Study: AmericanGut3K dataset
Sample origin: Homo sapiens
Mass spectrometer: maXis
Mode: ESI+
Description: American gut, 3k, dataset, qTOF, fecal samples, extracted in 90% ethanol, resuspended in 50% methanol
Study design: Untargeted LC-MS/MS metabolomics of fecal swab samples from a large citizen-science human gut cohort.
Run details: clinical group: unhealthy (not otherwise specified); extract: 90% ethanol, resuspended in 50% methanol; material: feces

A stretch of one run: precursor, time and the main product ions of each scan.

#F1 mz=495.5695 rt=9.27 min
98.9847 49; 123.1231 8; 187.0346 18; 309.0941 8; 435.3631 10; 453.3315 29; 457.3377 9; 476.9951 9; 492.5526 18; 495.5696 100

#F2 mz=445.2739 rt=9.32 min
80.9506 20; 121.0977 13; 139.0748 12; 165.0912 13; 193.0946 19; 261.8970 19; 281.1976 15; 399.2255 13; 443.2938 66; 443.3386 100

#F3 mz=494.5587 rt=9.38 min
98.9834 18; 99.1169 4; 109.1025 3; 154.0543 5; 187.0370 5; 270.2983 3; 363.2362 3; 453.3438 4; 454.3426 4; 494.5657 100

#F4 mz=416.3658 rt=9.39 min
119.0817 7; 151.0750 100; 152.0805 7; 163.0716 6; 191.1070 21; 192.1121 5; 205.1240 13; 220.0849 6; 233.1525 6; 416.3635 94

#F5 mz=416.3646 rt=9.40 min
122.0717 3; 123.0794 3; 150.0666 8; 151.0751 51; 152.0818 8; 164.0826 3; 177.0914 9; 191.1069 8; 205.1232 2; 416.3639 100

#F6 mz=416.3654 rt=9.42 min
119.0837 2; 123.0797 4; 150.0680 11; 151.0740 46; 152.0808 10; 176.0843 1; 177.0886 6; 191.1066 10; 205.1209 3; 416.3646 100

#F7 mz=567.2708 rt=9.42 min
264.2684 47; 282.2789 97; 283.2791 15; 299.3089 17; 309.3280 15; 310.3098 84; 438.3510 29; 439.3428 17; 564.5015 23; 565.5687 100

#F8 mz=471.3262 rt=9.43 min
132.9848 5; 165.0898 8; 167.0795 7; 211.0946 5; 303.8358 5; 452.3314 8; 468.5373 6; 469.2627 8; 469.4388 8; 471.3254 100

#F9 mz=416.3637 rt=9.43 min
123.0840 4; 138.0664 3; 150.0684 7; 151.0750 58; 152.0799 7; 165.0914 4; 177.0916 4; 191.1084 14; 205.1183 3; 416.3656 100

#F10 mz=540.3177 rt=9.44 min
240.2683 21; 252.2675 13; 270.2752 38; 282.2771 21; 299.3036 11; 524.5067 100; 525.5090 24; 537.5244 14; 538.5414 14; 540.3179 19

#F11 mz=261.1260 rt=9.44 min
146.0572 17; 147.0624 26; 165.0918 23; 175.0626 100; 176.0694 26; 192.0815 21; 219.1244 15; 222.1456 24; 231.0225 26; 259.1330 18

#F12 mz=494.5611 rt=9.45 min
87.0476 2; 98.9826 16; 116.9920 3; 117.0902 2; 209.0251 2; 267.1747 3; 382.7977 2; 453.3352 6; 473.3952 2; 494.5656 100

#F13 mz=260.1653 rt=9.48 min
146.0577 2; 147.0665 4; 175.0611 6; 176.0601 4; 187.0572 6; 188.0668 9; 217.8899 2; 237.8949 2; 241.1999 2; 260.1629 100

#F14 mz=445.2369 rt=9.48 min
83.0472 8; 109.1009 8; 139.0753 10; 286.3171 10; 320.2090 8; 402.3725 13; 443.1916 13; 443.2970 47; 443.3305 47; 445.2417 100

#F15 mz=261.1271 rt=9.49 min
146.0603 14; 147.0642 16; 147.1238 10; 148.0709 20; 175.0655 60; 176.0476 16; 176.0673 13; 188.0677 24; 227.1791 13; 261.1305 100

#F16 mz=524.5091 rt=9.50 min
190.9032 4; 264.2693 17; 265.2711 9; 506.4943 16; 522.5976 100

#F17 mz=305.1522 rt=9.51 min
230.1700 91; 261.1075 100; 303.3043 63

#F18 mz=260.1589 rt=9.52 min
82.0916 16; 147.0645 57; 163.0559 22; 175.0623 100; 175.1339 19; 210.8853 14; 216.1004 18; 231.0264 50; 246.0613 17; 258.1018 31

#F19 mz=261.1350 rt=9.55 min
146.0635 10; 175.0615 53; 185.2147 17; 188.0715 23; 189.0910 10; 231.0266 11; 261.1317 100

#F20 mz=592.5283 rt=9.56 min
175.1302 18; 203.1262 15; 301.7018 21; 311.3089 18; 313.2685 23; 355.0806 17; 555.4480 18; 575.5032 22; 590.5762 29; 592.5320 100

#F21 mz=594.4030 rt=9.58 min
87.0452 14; 235.2007 12; 239.2462 11; 283.2674 15; 310.3067 19; 327.2761 10; 591.9237 10; 592.4266 11; 592.5325 100; 594.4019 65

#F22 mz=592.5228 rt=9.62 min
117.0913 8; 166.1180 6; 186.1328 6; 227.2048 7; 273.1146 6; 313.2759 7; 353.2401 8; 589.8386 6; 590.3530 9; 592.5250 100

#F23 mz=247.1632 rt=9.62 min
123.0798 9; 124.0866 100; 125.0886 6; 148.0876 9; 149.0884 8; 165.1120 6; 190.9011 6; 205.1110 5; 206.1360 12; 247.1618 10

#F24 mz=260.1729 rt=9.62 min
90.9765 10; 123.0774 12; 130.0632 10; 133.0915 10; 146.0604 7; 160.0653 12; 175.0626 100; 188.0740 15; 246.0438 11; 254.0282 10

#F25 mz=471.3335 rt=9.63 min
171.1363 8; 283.1814 9; 313.2852 7; 463.5155 8; 467.5281 8; 468.3480 13; 468.3776 10; 468.5422 7; 469.2888 10; 471.3295 100

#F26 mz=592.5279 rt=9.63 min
115.0688 5; 117.0936 7; 197.1272 6; 310.3127 8; 311.3022 5; 335.2470 7; 549.7625 6; 559.8174 5; 590.3762 8; 592.5236 100

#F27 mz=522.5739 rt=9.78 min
190.9225 52; 266.2879 100; 270.2817 80; 270.3190 64; 284.2897 68; 433.2703 55; 508.5129 71; 509.5115 51; 519.2899 52; 520.3287 53

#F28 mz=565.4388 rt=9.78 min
282.2791 40; 299.3138 15; 310.3045 34; 311.3122 13; 508.2315 12; 527.1100 13; 561.3326 12; 562.3239 36; 563.3774 17; 565.4408 100

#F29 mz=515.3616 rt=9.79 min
132.1093 9; 177.1152 8; 188.9138 7; 271.1508 6; 388.2967 8; 398.4165 6; 512.3790 11; 512.4990 10; 513.3423 11; 515.3558 100

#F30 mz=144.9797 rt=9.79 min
98.0991 4; 121.9649 100; 131.9604 10; 144.9783 26

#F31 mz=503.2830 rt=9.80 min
151.0613 5; 169.0322 8; 230.1077 6; 307.2680 5; 331.7555 9; 363.1074 7; 457.2752 13; 501.3498 6; 501.3807 6; 503.2815 100

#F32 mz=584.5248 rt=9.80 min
252.2670 28; 270.2769 17; 524.5035 100; 525.5020 40; 526.5134 15; 566.5160 34; 582.3616 30; 582.5456 24; 582.8677 30; 584.5320 63

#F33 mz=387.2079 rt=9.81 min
180.8753 15; 184.8866 13; 193.0874 19; 216.9223 21; 283.1464 35; 369.2169 15; 371.2362 21; 384.2255 15; 385.2598 100

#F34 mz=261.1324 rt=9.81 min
90.9763 67; 175.0640 67; 176.0683 46; 189.0708 56; 189.0906 49; 190.0857 97; 201.1097 100; 231.0292 97; 258.9653 46

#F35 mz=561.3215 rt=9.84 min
137.0936 5; 181.1234 6; 282.2763 10; 327.3428 6; 415.2390 7; 461.3654 7; 516.3339 9; 559.3810 100; 559.5192 14; 561.3287 63

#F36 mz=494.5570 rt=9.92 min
98.9829 58; 177.1380 77; 269.0017 54; 271.3221 90; 304.2884 81; 382.4260 58; 396.3828 52; 435.3681 100; 490.7113 54; 492.5412 85

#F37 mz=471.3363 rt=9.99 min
90.9763 92; 207.1088 92; 213.1488 64; 378.7388 64; 415.8109 64; 452.3372 69; 468.4541 83; 469.2443 69; 469.3228 100; 469.5325 64

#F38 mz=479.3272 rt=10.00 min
124.9310 6; 226.9663 6; 241.0791 7; 252.1892 7; 311.1350 8; 425.3485 6; 431.3670 8; 476.4224 18; 477.2977 8; 479.3227 100

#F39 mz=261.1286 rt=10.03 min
118.9689 5; 146.0577 12; 175.0633 25; 205.1049 6; 233.0745 7; 242.1305 6; 261.1286 100

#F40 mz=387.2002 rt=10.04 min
87.0570 5; 283.1516 6; 286.1111 4; 299.0537 5; 339.3404 4; 341.1915 10; 371.2206 3; 385.2573 13; 385.2871 14; 387.2005 100

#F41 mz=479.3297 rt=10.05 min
98.9844 8; 101.0726 6; 104.9937 6; 142.0767 6; 243.3018 7; 305.2322 5; 310.9927 4; 420.2420 5; 472.2647 5; 479.3237 100

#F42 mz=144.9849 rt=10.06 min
121.9657 100; 123.9647 3; 131.9614 16

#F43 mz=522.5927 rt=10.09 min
98.1018 5; 161.1306 3; 254.2556 3; 330.8314 3; 374.0998 4; 405.8323 2; 479.3290 14; 519.2459 3; 519.3543 3; 522.5995 100

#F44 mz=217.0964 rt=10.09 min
80.9476 100; 203.1230 37

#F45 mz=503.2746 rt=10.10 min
134.9452 6; 207.0235 7; 333.1514 6; 401.2369 6; 443.3412 6; 457.2866 7; 458.2759 9; 501.3003 10; 501.5294 6; 503.2814 100

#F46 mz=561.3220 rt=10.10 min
126.0787 6; 241.1081 6; 299.3031 7; 310.3195 8; 399.2495 7; 515.3242 6; 546.4601 6; 559.3746 65; 559.5131 28; 561.3292 100

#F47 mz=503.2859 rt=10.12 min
193.1264 5; 224.0987 4; 311.2953 3; 365.2679 7; 457.2393 6; 457.2760 16; 481.0463 6; 500.3658 5; 501.3483 11; 503.2832 100

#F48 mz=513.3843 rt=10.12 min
147.0406 23; 177.1068 32; 290.1126 20; 343.3269 28; 411.2985 20; 510.4064 24; 511.4073 24; 511.5208 23; 511.6171 22; 513.3871 100

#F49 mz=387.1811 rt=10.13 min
95.0878 11; 149.1296 19; 205.1930 15; 219.0623 13; 221.2309 17; 339.3489 25; 341.1901 24; 342.2025 13; 385.2525 100; 385.2987 28

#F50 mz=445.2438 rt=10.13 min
140.0406 7; 225.0386 4; 299.1426 4; 321.0544 3; 341.1964 5; 400.2357 5; 443.3013 26; 443.3383 39; 445.2402 100

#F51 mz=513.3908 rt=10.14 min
84.0811 64; 85.1011 88; 133.0850 83; 147.0463 100; 183.1854 90; 187.0527 62; 215.1618 95; 233.0779 81; 347.1070 74; 507.4153 74

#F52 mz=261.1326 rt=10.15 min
147.0689 6; 175.0579 7; 192.8924 5; 205.1102 8; 217.9041 6; 243.8867 5; 261.1289 100

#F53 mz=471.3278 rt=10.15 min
187.0337 8; 261.8150 8; 336.1318 9; 423.3571 6; 444.2972 6; 468.2716 7; 468.4286 5; 468.5428 12; 469.2299 9; 471.3287 100

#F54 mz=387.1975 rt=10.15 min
90.9805 7; 177.1717 9; 234.1868 10; 301.1675 6; 318.9849 9; 341.1900 16; 371.2104 11; 385.0878 9; 385.2560 26; 387.2011 100

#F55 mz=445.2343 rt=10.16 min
158.0943 7; 359.2600 4; 370.2139 3; 399.2339 12; 404.9809 3; 443.2968 21; 443.3371 9; 445.2380 100

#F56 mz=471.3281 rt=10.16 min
89.0574 7; 109.0256 8; 207.2415 9; 303.0097 6; 404.9789 8; 468.2620 6; 468.5451 7; 469.3237 9; 469.5479 6; 471.3290 100

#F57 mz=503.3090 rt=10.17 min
97.1040 49; 313.1239 35; 341.3041 39; 379.2622 46; 400.2474 47; 478.3526 41; 500.3446 45; 501.2723 58; 501.3199 100; 501.3710 70

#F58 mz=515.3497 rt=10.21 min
80.9493 7; 147.0381 12; 245.8006 7; 399.2533 9; 469.3257 8; 487.3333 8; 492.5716 7; 512.4860 7; 513.3884 33; 515.3528 100

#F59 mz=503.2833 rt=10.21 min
174.0038 11; 177.1618 12; 188.8248 12; 209.1092 12; 265.1840 9; 455.9092 11; 457.2825 13; 501.3240 13; 501.3402 16; 503.2795 100

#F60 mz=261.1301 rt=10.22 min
135.0013 8; 147.0756 5; 175.0549 10; 176.0711 6; 261.1262 100

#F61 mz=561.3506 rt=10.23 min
330.8511 8; 411.2698 9; 457.2682 10; 505.3046 8; 515.3203 8; 546.6174 11; 559.3110 11; 559.3848 100; 559.4598 20; 559.5189 25

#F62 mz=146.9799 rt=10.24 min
123.9642 100; 133.9601 12; 146.9819 14

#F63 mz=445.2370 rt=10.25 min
158.1751 7; 178.1272 6; 217.1250 5; 240.1076 6; 305.1433 7; 399.2420 11; 400.2374 9; 443.2975 22; 443.3292 20; 445.2392 100

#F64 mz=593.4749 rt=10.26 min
103.0760 9; 190.8996 8; 291.2296 9; 310.3083 9; 433.2993 12; 549.0291 9; 590.3718 11; 590.4152 11; 591.3531 11; 593.4708 100

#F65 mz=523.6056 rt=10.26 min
87.0448 5; 128.1096 7; 133.0869 6; 203.1744 6; 270.2826 10; 270.3086 5; 464.2682 8; 520.5651 8; 521.2817 7; 523.6003 100

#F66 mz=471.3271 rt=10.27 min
82.9466 4; 188.1086 6; 240.1410 6; 261.1404 4; 274.7879 4; 429.1797 3; 468.2715 4; 469.3101 4; 469.8137 4; 471.3271 100

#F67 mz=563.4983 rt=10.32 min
111.1165 9; 139.0751 10; 181.2039 6; 263.2367 19; 264.2391 16; 479.0469 7; 515.3210 11; 560.3874 17; 561.2672 9; 561.3297 100

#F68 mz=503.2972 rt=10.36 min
151.0997 35; 264.2011 42; 326.2302 54; 376.2902 41; 419.2063 46; 419.2523 55; 435.2681 33; 457.2376 35; 457.2813 100; 501.3501 59

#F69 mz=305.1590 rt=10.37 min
80.0501 6; 90.9695 8; 113.0567 6; 303.1406 6; 305.1560 100

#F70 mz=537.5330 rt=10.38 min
165.0952 11; 194.0756 10; 281.2947 17; 282.2775 100; 283.2824 16; 298.3135 12; 367.2466 12; 381.8141 9; 480.3304 10; 537.5292 54

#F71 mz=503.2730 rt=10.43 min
158.9691 5; 399.2278 6; 405.1976 5; 432.9947 5; 457.2755 19; 484.3532 8; 500.4724 5; 501.3329 12; 501.3732 7; 503.2798 100

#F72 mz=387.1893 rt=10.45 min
259.0945 38; 283.1506 29; 316.9221 37; 341.1935 89; 342.1926 20; 371.2390 25; 385.1437 58; 385.2256 26; 385.2815 100

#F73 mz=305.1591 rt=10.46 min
113.0587 4; 259.0518 4; 268.3047 5; 303.0764 6; 303.1402 17; 305.1564 100

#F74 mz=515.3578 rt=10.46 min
153.0522 5; 222.1334 7; 256.2739 6; 467.2696 5; 471.3553 4; 494.3318 5; 495.5050 5; 512.4152 6; 513.5124 4; 515.3539 100

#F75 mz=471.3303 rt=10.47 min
217.1599 4; 314.3374 5; 336.1200 5; 371.2106 4; 423.3248 4; 468.2864 7; 468.5489 10; 469.3076 5; 469.5550 6; 471.3268 100

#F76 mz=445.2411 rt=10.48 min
205.1910 4; 216.1722 4; 226.2467 6; 238.9000 5; 352.1369 7; 387.9926 6; 443.0139 6; 443.2914 21; 443.3387 26; 445.2401 100

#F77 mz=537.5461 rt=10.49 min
254.2626 3; 281.2919 23; 282.2803 100; 283.2831 20; 299.3061 18; 300.3050 8; 479.3323 3; 490.4126 3; 529.6978 4; 535.3440 3

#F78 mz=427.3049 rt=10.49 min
80.9503 7; 81.0682 6; 90.9831 11; 181.1175 5; 379.3053 6; 386.9674 4; 393.9739 4; 397.2298 6; 425.2583 5; 427.3037 100

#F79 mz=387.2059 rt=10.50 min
89.0543 12; 125.0959 15; 133.0940 15; 250.9715 10; 257.1319 10; 321.1352 10; 329.1179 11; 341.1948 13; 385.2554 100; 385.2956 52

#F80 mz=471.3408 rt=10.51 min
165.0933 58; 335.0011 81; 345.0735 97; 397.2646 89; 405.9727 100; 425.9628 75; 465.2210 69; 468.5455 50; 469.2155 64; 469.4499 81

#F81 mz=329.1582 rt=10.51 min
90.9776 9; 133.0877 12; 207.1223 9; 262.9205 8; 264.8867 6; 273.1686 8; 284.1795 8; 310.3063 8; 311.1870 11; 329.1597 100
